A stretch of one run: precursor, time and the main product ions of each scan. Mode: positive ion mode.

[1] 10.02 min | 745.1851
745.185   100 / 725.501   5 / 725.838   4 / 262.255   3 / 726.169   2 / 726.501   2 / 467.313   1 / 741.584   1 / 725.738   1 / 409.268   1 / 725.988   1 / 729.233   1 / 438.292   1 / 496.333   1 / 679.472   1 / 743.577   1 / 380.249   1 / 525.351   1 / 741.507   1 / 742.586   1 / 389.254   1 / 737.509   1 / 726.239   1 / 742.507   1 / 741.825   1 / 525.859   1 / 743.531   1 / 505.336   1 / 621.418   1 / 438.800   1 / 117.092   1 / 371.235   1

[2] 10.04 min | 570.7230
570.723   100 / 226.953   1 / 447.296   1 / 563.380   1 / 568.509   1

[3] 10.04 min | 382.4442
382.444   100 / 90.977   5 / 107.969   3

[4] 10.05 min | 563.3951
226.953   100 / 158.965   52 / 447.293   32 / 380.249   32 / 389.252   31 / 409.271   25 / 561.398   25 / 438.292   21 / 175.137   21 / 117.092   20 / 90.978   18 / 409.772   17 / 448.300   17 / 380.753   17 / 561.502   16 / 505.338   16 / 351.226   15 / 313.199   15 / 331.213   14 / 371.247   13 / 467.813   12 / 496.329   11 / 467.311   11 / 342.224   10 / 545.374   10 / 503.321   10 / 560.711   10 / 282.285   8 / 560.493   8 / 438.788   8 / 560.420   8 / 561.036   8 / 215.146   7 / 400.770   7 / 351.730   7 / 496.831   7

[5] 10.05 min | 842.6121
563.379   100 / 505.338   85 / 447.297   78 / 621.418   76 / 679.468   72 / 737.509   70 / 117.092   60 / 389.255   52 / 175.134   50 / 186.126   47 / 795.554   43 / 233.177   42 / 157.104   41 / 839.574   36 / 823.240   35 / 226.953   35 / 157.124   35 / 99.083   33 / 506.341   27 / 822.902   26 / 680.474   26 / 796.558   25 / 331.214   24 / 564.383   22 / 838.571   22 / 842.616   21 / 448.300   21 / 371.245   20

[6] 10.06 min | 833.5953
830.066   100 / 830.568   55 / 447.296   32 / 831.807   28 / 829.567   28 / 831.065   27 / 505.337   26 / 831.562   25 / 679.468   25 / 621.421   24 / 389.255   21 / 563.381   20 / 117.093   18 / 737.510   17 / 832.060   15 / 226.952   14 / 157.105   14 / 175.136   13 / 795.557   13 / 448.297   12 / 233.178   12 / 808.896   11 / 680.472   10 / 808.219   10 / 808.562   10 / 738.508   9 / 764.567   9 / 331.211   9 / 506.346   9 / 564.378   8 / 157.125   8 / 362.928   7 / 186.125   7 / 313.200   7 / 619.413   7 / 796.554   7

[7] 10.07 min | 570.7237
570.723   100 / 438.293   1 / 563.383   1 / 447.294   1 / 389.255   1

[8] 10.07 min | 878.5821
844.589   100 / 845.090   95 / 845.593   53 / 846.094   19 / 846.593   6 / 845.484   2 / 844.081   2 / 847.105   2 / 843.574   2 / 874.619   2 / 226.955   1 / 852.934   1 / 265.967   1 / 808.518   1

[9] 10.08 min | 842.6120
563.382   100 / 621.424   97 / 505.339   96 / 447.294   94 / 117.093   89 / 389.256   89 / 679.463   77 / 175.136   65 / 795.547   61 / 186.126   57 / 215.148   55 / 737.508   50 / 233.176   42 / 839.564   41 / 157.105   40 / 838.907   37 / 680.477   36 / 226.953   35 / 622.427   34 / 838.582   33 / 331.212   31 / 506.342   31 / 99.082   31 / 738.509   28 / 822.904   28 / 564.380   27 / 823.241   26 / 157.121   26 / 839.248   25 / 244.169   25

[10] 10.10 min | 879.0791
844.588   100 / 845.091   89 / 845.593   49 / 846.093   19 / 846.592   9 / 875.119   3 / 875.610   2 / 847.100   2 / 808.511   2 / 844.081   1 / 226.953   1 / 845.460   1 / 844.930   1 / 844.430   1 / 845.369   1 / 843.607   1 / 844.876   1 / 265.964   1

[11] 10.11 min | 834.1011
830.569   100 / 830.072   70 / 831.068   44 / 832.055   33 / 831.565   32 / 831.807   30 / 447.295   29 / 389.252   28 / 621.424   28 / 226.953   25 / 505.338   25 / 563.383   25 / 117.092   22 / 679.462   22 / 832.308   21 / 737.509   18 / 832.565   18 / 808.564   17 / 808.893   17 / 186.126   16 / 795.543   15 / 808.222   15 / 175.134   15 / 313.201   15 / 233.175   14 / 157.122   14 / 738.511   11 / 448.299   11 / 362.930   10 / 430.921   10 / 809.228   9 / 820.799   9 / 619.408   9 / 627.442   9 / 506.336   8 / 99.083   8

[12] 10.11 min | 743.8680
740.499   100 / 740.249   99 / 740.751   65 / 741.004   43 / 467.313   41 / 438.290   37 / 496.333   36 / 725.502   30 / 525.356   27 / 729.242   26 / 554.377   25 / 725.989   24 / 729.494   23 / 409.268   22 / 380.245   21 / 467.816   20 / 728.990   20 / 739.999   20 / 741.505   18 / 505.334   17 / 741.583   16 / 726.168   16 / 117.091   16 / 525.854   15 / 725.739   14 / 737.513   14 / 438.797   13

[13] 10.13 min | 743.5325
740.250   100 / 740.502   75 / 739.996   57 / 740.752   51 / 741.005   35 / 467.312   22 / 729.240   20 / 409.271   20 / 729.494   20 / 438.291   19 / 737.509   18 / 725.504   17 / 554.373   17 / 741.510   16 / 525.354   15 / 725.735   15 / 679.462   14 / 380.249   13 / 496.333   13 / 728.986   13 / 226.954   12 / 725.828   12 / 741.592   12 / 447.292   12 / 525.859   11 / 741.248   11 / 409.771   11 / 621.418   11

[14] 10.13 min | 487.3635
487.364   100 / 158.964   14 / 485.351   8 / 216.927   6 / 226.955   5 / 217.084   4 / 240.920   4 / 90.978   3 / 485.304   3 / 218.921   3

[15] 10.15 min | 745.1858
745.185   100 / 467.313   1 / 438.293   1 / 496.334   1 / 409.269   1 / 737.509   1 / 525.354   1 / 554.376   1 / 743.498   1 / 725.501   1 / 447.296   1 / 729.241   1 / 729.493   1 / 389.250   1 / 679.468   1 / 380.248   1 / 467.812   1 / 729.738   1 / 351.227   1 / 525.854   1 / 725.733   1 / 438.795   1 / 725.836   1 / 621.421   1 / 563.381   1 / 726.509   1 / 728.993   1 / 583.395   1 / 505.336   1 / 554.878   1

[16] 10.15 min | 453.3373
187.038   100 / 453.333   17 / 188.041   15 / 205.049   5 / 450.419   3 / 451.267   3

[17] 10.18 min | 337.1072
337.106   100 / 335.185   11

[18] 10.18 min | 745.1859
745.185   100 / 467.316   1 / 496.334   1 / 438.292   1 / 729.242   1 / 409.269   1 / 621.421   1 / 737.506   1 / 467.815   1 / 447.293   1 / 679.465   1 / 380.248   1 / 438.794   1 / 525.354   1 / 729.745   1 / 729.495   1 / 505.339   1 / 554.872   1 / 725.834   1 / 728.994   1 / 389.252   1

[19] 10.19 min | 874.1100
874.111   100 / 872.603   3 / 872.272   2 / 871.601   2 / 844.587   1 / 871.936   1 / 621.420   1 / 679.465   1 / 845.092   1 / 563.380   1 / 795.547   1 / 505.334   1

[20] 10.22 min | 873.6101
873.611   100 / 871.929   1 / 737.510   1 / 621.421   1 / 871.607   1 / 563.380   1 / 505.337   1 / 389.251   1 / 679.465   1 / 186.127   1 / 175.134   1 / 447.298   1

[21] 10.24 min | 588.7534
447.295   100 / 389.257   72 / 505.336   68 / 563.377   59 / 409.269   58 / 117.093   43 / 380.252   29 / 331.211   29 / 438.292   28

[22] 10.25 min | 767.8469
744.852   100 / 745.186   100 / 745.521   76 / 745.857   47 / 746.186   15 / 226.953   11 / 746.524   8 / 764.536   7 / 751.507   5 / 751.250   5 / 764.192   4 / 765.517   4 / 764.859   4 / 362.930   3 / 751.000   3 / 765.193   2 / 745.426   2 / 746.857   2 / 752.003   2 / 744.749   2 / 628.442   2 / 745.299   2 / 766.183   2 / 158.965   2 / 766.023   2 / 729.495   1 / 746.101   1 / 751.757   1 / 763.852   1 / 746.250   1 / 752.502   1 / 430.911   1 / 744.676   1 / 764.728   1 / 765.769   1 / 744.183   1

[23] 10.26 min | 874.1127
874.112   100 / 872.605   2 / 563.381   1 / 447.297   1 / 679.464   1 / 871.606   1 / 871.937   1 / 621.426   1 / 872.268   1 / 505.339   1

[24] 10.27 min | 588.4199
447.295   100 / 313.203   61 / 505.340   61 / 389.253   57 / 409.271   55 / 563.385   42 / 438.293   41 / 175.133   36 / 351.227   34 / 331.211   33 / 117.093   32 / 467.314   30 / 380.253   30

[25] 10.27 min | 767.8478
744.851   100 / 745.185   99 / 745.521   78 / 745.855   36 / 746.189   15 / 226.953   9 / 764.535   8 / 764.196   6 / 746.521   6 / 764.866   5 / 751.507   4 / 362.930   3 / 751.255   3 / 765.536   3 / 751.003   3 / 765.500   2 / 751.754   2 / 766.016   2 / 746.857   2 / 745.028   2 / 158.967   2 / 765.191   2 / 745.682   1 / 745.314   1 / 752.299   1 / 90.979   1 / 765.770   1 / 752.011   1 / 763.851   1 / 745.642   1 / 728.994   1 / 628.447   1 / 765.860   1 / 745.755   1 / 765.359   1 / 744.315   1

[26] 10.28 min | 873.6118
873.611   100 / 871.938   1 / 505.340   1 / 563.383   1 / 621.422   1 / 447.296   1 / 679.466   1 / 871.600   1 / 737.510   1

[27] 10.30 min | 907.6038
874.114   100 / 873.611   96 / 874.615   60 / 875.117   25 / 875.618   7 / 226.954   5 / 886.612   3 / 362.929   3 / 876.116   3 / 430.916   2 / 886.942   2 / 903.637   2 / 873.106   2 / 904.146   2 / 872.602   2 / 745.520   2 / 873.453   2 / 875.000   2 / 904.623   1 / 886.278   1

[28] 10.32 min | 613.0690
590.072   100 / 590.405   94 / 590.740   63 / 609.754   60 / 610.087   35 / 591.073   30 / 610.424   21 / 609.424   15 / 317.175   10 / 591.416   9 / 610.496   6 / 611.489   6 / 609.660   5 / 610.756   5 / 590.314   5 / 589.965   4 / 90.978   3 / 611.418   3 / 609.828   3 / 589.725   3 / 135.001   3 / 216.926   3 / 386.380   3 / 590.651   3 / 158.968   2 / 591.744   2 / 318.175   2 / 411.370   2

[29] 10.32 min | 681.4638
365.140   100 / 337.108   48 / 681.463   33 / 366.144   24 / 679.554   16 / 338.110   14 / 679.466   10 / 678.516   5 / 678.466   5 / 678.589   5 / 625.427   4 / 367.140   3 / 678.858   3 / 226.955   3 / 270.981   2 / 216.927   2 / 670.468   2 / 590.406   2 / 679.053   2 / 440.267   2 / 627.438   1 / 590.743   1 / 365.055   1 / 585.375   1

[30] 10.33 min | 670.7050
670.708   100 / 226.956   14 / 668.440   11 / 265.963   7 / 668.795   7 / 385.203   6 / 667.515   6 / 667.450   5 / 667.574   5 / 668.616   5 / 667.206   5 / 667.783   5 / 158.965   5 / 661.438   4 / 525.365   4 / 668.188   4 / 135.004   4 / 667.851   4 / 438.285   4

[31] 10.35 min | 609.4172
609.420   100 / 590.073   21 / 590.405   19 / 607.533   13 / 606.460   4 / 590.736   4 / 607.457   4 / 591.073   4 / 226.955   4 / 158.965   3 / 90.978   2 / 591.405   2 / 607.385   2 / 265.967   2 / 129.990   2 / 337.113   1 / 590.013   1

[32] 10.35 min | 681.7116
365.139   100 / 337.108   47 / 681.714   39 / 366.141   23 / 679.555   18 / 338.109   11 / 679.463   8 / 678.584   5 / 678.516   3 / 678.461   3 / 367.152   3 / 216.924   2 / 679.252   2 / 679.055   2 / 337.053   2 / 670.451   2 / 679.127   2 / 409.267   2 / 678.124   2 / 117.090   2 / 678.839   2

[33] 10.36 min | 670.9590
670.955   100 / 226.953   13 / 668.468   10 / 667.454   7 / 265.962   6 / 667.578   5 / 668.543   5 / 668.427   5 / 158.965   4 / 667.788   4 / 668.604   4 / 197.975   4 / 380.254   4 / 389.238   4 / 650.427   4 / 467.313   4 / 659.443   4 / 129.989   3 / 590.400   3 / 667.838   3 / 668.778   3 / 668.960   3

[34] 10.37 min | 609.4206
609.419   100 / 590.074   8 / 590.406   8 / 607.531   7 / 590.739   4 / 606.461   2 / 265.963   2 / 389.259   1 / 90.978   1 / 607.449   1 / 158.967   1 / 197.978   1 / 226.956   1 / 591.416   1 / 129.990   1 / 505.344   1 / 331.212   1 / 135.004   1 / 591.080   1 / 117.094   1 / 448.299   1

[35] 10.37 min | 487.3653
487.365   100 / 90.978   15 / 226.954   6 / 158.966   5 / 484.453   4 / 216.924   4 / 485.359   3 / 217.086   3

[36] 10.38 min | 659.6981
659.699   100 / 657.453   10 / 634.096   9 / 657.526   7 / 216.926   6 / 656.454   5 / 226.960   5 / 656.525   5 / 633.762   4 / 657.769   4 / 656.922   4 / 158.968   4

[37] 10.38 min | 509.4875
509.488   100 / 507.343   7 / 506.470   4 / 507.473   4 / 284.338   2

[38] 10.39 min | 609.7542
609.754   100 / 590.409   2 / 607.532   2 / 590.071   2 / 590.740   1 / 447.298   1 / 409.269   1 / 438.289   1 / 607.466   1 / 389.255   1 / 606.465   1 / 505.336   1 / 337.109   1

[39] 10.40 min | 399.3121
399.312   100 / 396.459   12 / 129.990   4 / 397.287   4 / 396.420   3 / 397.455   3

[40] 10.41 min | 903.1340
903.135   100 / 901.627   5 / 901.284   3 / 873.613   3 / 874.108   2 / 900.951   2 / 226.954   1 / 874.614   1 / 563.382   1 / 447.299   1 / 430.919   1 / 621.423   1 / 505.338   1 / 362.929   1 / 117.094   1 / 854.608   1 / 737.511   1

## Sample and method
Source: Homo sapiens
MS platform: impact
Study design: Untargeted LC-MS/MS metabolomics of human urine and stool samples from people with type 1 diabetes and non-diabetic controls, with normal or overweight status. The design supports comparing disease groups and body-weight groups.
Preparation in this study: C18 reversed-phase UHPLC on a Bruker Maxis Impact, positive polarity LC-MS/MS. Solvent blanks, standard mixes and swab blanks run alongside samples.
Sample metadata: method: C18 RP-UHPLC, positive mode, Bruker Maxis Impact; material: Stool
Project: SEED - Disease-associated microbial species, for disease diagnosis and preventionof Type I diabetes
